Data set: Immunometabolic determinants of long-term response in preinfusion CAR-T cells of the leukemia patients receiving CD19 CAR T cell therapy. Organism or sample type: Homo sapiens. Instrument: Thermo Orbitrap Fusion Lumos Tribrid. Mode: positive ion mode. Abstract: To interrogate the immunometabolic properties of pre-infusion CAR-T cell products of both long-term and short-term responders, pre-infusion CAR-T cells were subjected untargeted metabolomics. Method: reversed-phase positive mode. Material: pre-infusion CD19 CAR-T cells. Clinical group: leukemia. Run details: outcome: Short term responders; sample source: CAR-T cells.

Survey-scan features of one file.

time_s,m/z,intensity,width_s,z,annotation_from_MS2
827,118.0862,1.9e6,23,-,
831,124.0523,1.9e6,6,-,
832,141.9586,3.2e6,33,-,
837,124.0523,1.9e6,9,-,
838,141.9586,3.1e6,5,-,
838,113.9636,1.6e6,8,-,
843,118.0862,1.9e6,33,-,
844,136.0618,4.6e6,4,-,Adenine; C5H5N5 [M+H]+
846,124.0523,2.1e6,6,-,
846,123.0553,1.9e6,7,1,
848,131.1178,2.0e6,3,-,C6H15N2O+
850,141.9586,2.8e6,23,1,
852,124.0523,2.2e6,5,-,
852,123.0553,1.8e6,6,-,
852,268.2456,1.3e7,104,1,
853,131.1178,2.0e6,9,-,C6H15N2O+
856,241.1984,2.0e6,140,-,
856,124.0523,2.0e6,5,-,
858,123.0553,1.9e6,15,-,
865,131.1178,2.1e6,25,-,C6H15N2O+
868,141.9586,2.6e6,3,-,
871,141.9586,2.7e6,24,-,
876,123.0553,1.8e6,14,-,
883,223.0637,7.2e6,75,-,
883,471.4411,3.6e6,67,-,
884,297.0826,3.7e6,77,-,
884,374.0988,2.0e6,78,-,
886,355.0700,1.6e7,78,1,
886,373.0985,8.7e6,78,-,
886,299.0619,2.5e6,78,-,
887,131.1178,2.0e6,5,-,
888,124.0523,2.3e6,31,1,
888,445.1201,1.9e6,105,-,
888,123.0553,1.8e6,11,-,
888,159.1127,1.8e6,57,-,
889,371.1014,4.8e7,78,1,
889,245.2296,2.5e6,64,-,
890,118.0862,2.0e6,19,-,
891,124.0523,2.1e6,5,-,
